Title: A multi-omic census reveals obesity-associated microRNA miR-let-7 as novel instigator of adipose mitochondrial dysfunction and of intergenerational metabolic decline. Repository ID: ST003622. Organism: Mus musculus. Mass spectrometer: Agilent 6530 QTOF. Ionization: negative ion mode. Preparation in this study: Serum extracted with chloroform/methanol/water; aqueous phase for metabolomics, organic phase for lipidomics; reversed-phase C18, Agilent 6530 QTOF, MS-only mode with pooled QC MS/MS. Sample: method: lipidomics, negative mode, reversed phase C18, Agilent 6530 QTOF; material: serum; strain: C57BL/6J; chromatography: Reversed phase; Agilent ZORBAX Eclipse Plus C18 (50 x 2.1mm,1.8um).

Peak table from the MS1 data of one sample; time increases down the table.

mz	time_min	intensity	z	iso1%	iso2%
274.966	12.41	1.1e3	-	-	-
381.224	12.41	1.1e3	-	-	-
702.029	12.41	1.1e3	-	-	-
389.030	12.42	2.8e3	-	-	-
383.013	12.42	1.3e3	-	-	-
421.158	12.42	1.3e3	-	-	-
219.007	12.42	1.3e3	-	-	-
423.129	12.43	1.5e3	-	-	-
221.005	12.43	1.2e3	-	-	-
241.092	12.43	1.3e3	-	-	-
128.034	12.43	1.1e3	-	-	-
220.999	12.44	1.4e3	-	-	-
311.165	12.44	1.3e3	-	-	-
239.002	12.44	1.2e3	-	-	-
896.992	12.44	1.1e3	-	-	-
469.203	12.45	2.4e3	-	-	-
225.021	12.45	2.3e3	-	-	-
146.969	12.45	1.4e3	-	-	-
375.177	12.46	1.6e3	-	-	-
197.963	12.46	1.6e3	-	-	-
949.009	12.46	1.5e3	-	-	-
181.064	12.46	1.2e3	-	-	-
303.003	12.46	1.2e3	-	-	-
480.982	12.46	1.1e3	-	-	-
487.305	12.47	1.5e3	-	-	-
793.010	12.47	1.1e3	-	-	-
447.018	12.48	2.8e3	-	-	-
203.101	12.48	1.4e3	-	-	-
241.096	12.48	1.4e3	-	-	-
1080.984	12.48	1.2e3	-	-	-
483.138	12.48	1.1e3	-	-	-
358.997	12.48	2.2e3	-	-	-
629.019	12.48	1.6e3	-	-	-
142.115	12.48	1.4e3	-	-	-
202.032	12.48	1.2e3	-	-	-
568.988	12.48	1.1e3	-	-	-
159.076	12.49	2.6e3	-	-	-
309.177	12.49	1.9e3	-	-	-
170.008	12.49	1.3e3	-	-	-
219.003	12.49	1.2e3	-	-	-
238.996	12.49	1.2e3	-	-	-
182.991	12.49	1.2e3	-	-	-
448.031	12.50	1.1e3	-	-	-
198.976	12.51	2.2e3	-	-	-
363.253	12.51	1.1e3	-	-	-
225.997	12.52	1.7e3	-	-	-
806.997	12.52	1.5e3	-	-	-
745.032	12.52	1.5e3	-	-	-
256.234	12.53	1.7e3	-	-	-
403.120	12.53	1.3e3	-	-	-
212.103	12.53	1.1e3	-	-	-
374.022	12.53	1.1e3	-	-	-
219.011	12.53	1.1e3	-	-	-
1012.985	12.53	1.1e3	-	-	-
449.011	12.54	1.7e3	-	-	-
212.099	12.54	1.2e3	-	-	-
274.962	12.54	1.2e3	-	-	-
241.093	12.54	1.2e3	-	-	-
522.996	12.55	1.8e3	-	-	-
529.010	12.55	1.8e3	-	-	-
356.967	12.55	1.4e3	-	-	-
421.159	12.55	1.4e3	-	-	-
233.029	12.56	1.3e3	-	-	-
997.021	12.56	1.2e3	-	-	-
1003.021	12.56	1.1e3	-	-	-
890.979	12.56	1.1e3	-	-	-
850.996	12.56	1.1e3	-	-	-
359.187	12.57	1.2e3	-	-	-
489.292	12.57	1.1e3	-	-	-
396.987	12.57	1.1e3	-	-	-
100.998	12.57	2.4e3	-	-	-
956.982	12.57	2.2e3	-	-	-
373.205	12.57	1.1e3	-	-	-
389.290	12.58	1.6e3	-	-	-
169.064	12.59	1.1e3	-	-	-
469.207	12.60	2.4e3	-	-	-
611.006	12.60	2.1e3	-	-	-
465.015	12.60	1.3e3	-	-	-
299.148	12.60	1.2e3	-	-	-
365.030	12.61	2.5e3	-	-	-
301.007	12.61	1.5e3	-	-	-
271.084	12.61	1.4e3	-	-	-
1119.031	12.61	1.2e3	-	-	-
531.014	12.62	1.2e3	-	-	-
547.018	12.62	1.1e3	-	-	-
225.022	12.62	2.0e3	-	-	-
613.015	12.62	1.5e3	-	-	-
775.005	12.62	1.2e3	-	-	-
447.020	12.63	3.0e3	-	-	-
102.935	12.63	1.2e3	-	-	-
529.005	12.64	2.0e3	-	-	-
551.217	12.65	2.1e3	-	-	-
309.173	12.65	1.6e3	-	-	-
415.309	12.65	1.1e3	-	-	-
396.984	12.66	1.1e3	-	-	-
384.177	12.66	1.1e3	-	-	-
219.009	12.66	1.1e3	-	-	-
217.122	12.67	1.9e3	-	-	-
478.991	12.67	1.4e3	-	-	-
219.006	12.67	1.3e3	-	-	-
958.981	12.67	1.2e3	-	-	-
212.099	12.67	1.2e3	-	-	-
724.998	12.67	1.6e3	-	-	-
423.122	12.67	1.3e3	-	-	-
875.012	12.67	1.1e3	-	-	-
421.159	12.68	1.2e3	-	-	-
171.096	12.68	1.2e3	-	-	-
581.394	12.68	1.1e3	-	-	-
449.019	12.69	1.4e3	-	-	-
702.024	12.69	1.1e3	-	-	-
438.968	12.70	2.3e3	-	-	-
693.008	12.70	1.7e3	-	-	-
301.010	12.70	1.7e3	-	-	-
962.042	12.70	1.1e3	-	-	-
415.306	12.71	1.3e3	-	-	-
947.019	12.72	1.2e3	-	-	-
486.990	12.72	1.2e3	-	-	-
294.180	12.72	1.1e3	-	-	-
531.007	12.72	1.8e3	-	-	-
134.047	12.72	1.6e3	-	-	-
568.994	12.72	1.1e3	-	-	-
539.002	12.73	2.7e3	-	-	-
440.993	12.73	2.0e3	-	-	-
769.003	12.73	1.4e3	-	-	-
337.233	12.73	1.3e3	-	-	-
139.007	12.73	1.2e3	-	-	-
303.001	12.73	1.2e3	-	-	-
676.980	12.73	1.1e3	-	-	-
446.207	12.74	1.5e3	-	-	-
799.032	12.74	1.2e3	-	-	-
383.013	12.74	1.2e3	-	-	-
480.982	12.74	1.1e3	-	-	-
203.029	12.75	1.6e3	-	-	-
301.005	12.75	1.4e3	-	-	-
142.115	12.75	1.3e3	-	-	-
374.026	12.75	1.1e3	-	-	-
269.245	12.75	1.1e3	-	-	-
880.040	12.76	1.6e3	-	-	-
221.003	12.76	1.2e3	-	-	-
195.083	12.76	1.2e3	-	-	-
469.201	12.77	2.6e3	-	-	-
611.007	12.77	2.0e3	-	-	-
449.014	12.77	1.4e3	-	-	-
895.010	12.77	1.3e3	-	-	-
353.210	12.77	1.2e3	-	-	-
217.121	12.77	1.9e3	-	-	-
270.091	12.77	1.4e3	-	-	-
301.008	12.77	1.4e3	-	-	-
320.999	12.78	2.9e3	-	-	-
203.102	12.78	1.2e3	-	-	-
609.996	12.78	1.1e3	-	-	-
447.032	12.80	2.6e3	-	-	-
363.246	12.80	1.3e3	-	-	-
171.136	12.80	1.2e3	-	-	-
269.240	12.80	1.1e3	-	-	-
472.002	12.81	2.2e3	-	-	-
179.058	12.81	1.4e3	-	-	-
423.124	12.81	1.2e3	-	-	-
219.005	12.81	1.1e3	-	-	-
523.002	12.82	1.8e3	-	-	-
363.250	12.82	1.2e3	-	-	-
711.017	12.82	1.2e3	-	-	-
233.033	12.82	1.1e3	-	-	-
225.022	12.82	2.1e3	-	-	-
241.094	12.82	1.4e3	-	-	-
813.024	12.82	1.4e3	-	-	-
814.994	12.82	1.3e3	-	-	-
365.028	12.83	2.7e3	-	-	-
352.213	12.83	1.5e3	-	-	-
238.996	12.83	1.4e3	-	-	-
261.135	12.83	1.1e3	-	-	-
113.072	12.84	2.8e3	-	-	-
225.995	12.84	1.8e3	-	-	-
389.288	12.84	1.7e3	-	-	-
221.000	12.85	1.3e3	-	-	-
170.008	12.85	1.2e3	-	-	-
353.206	12.85	1.2e3	-	-	-
339.197	12.85	1.1e3	-	-	-
101.017	12.86	1.9e3	-	-	-
633.225	12.86	1.7e3	-	-	-
446.203	12.86	1.7e3	-	-	-
169.063	12.86	1.3e3	-	-	-
171.097	12.86	1.2e3	-	-	-
219.007	12.86	1.1e3	-	-	-
1176.983	12.86	1.1e3	-	-	-
217.122	12.86	1.8e3	-	-	-
195.085	12.86	1.3e3	-	-	-
274.963	12.86	1.2e3	-	-	-
384.175	12.86	1.1e3	-	-	-
547.014	12.86	1.1e3	-	-	-
422.993	12.87	1.3e3	-	-	-
301.011	12.88	1.7e3	-	-	-
356.967	12.88	1.6e3	-	-	-
179.063	12.88	1.2e3	-	-	-
850.995	12.88	1.2e3	-	-	-
793.014	12.89	1.3e3	-	-	-
142.116	12.89	1.3e3	-	-	-
376.099	12.89	1.1e3	-	-	-
642.996	12.90	1.6e3	-	-	-
489.296	12.90	1.1e3	-	-	-
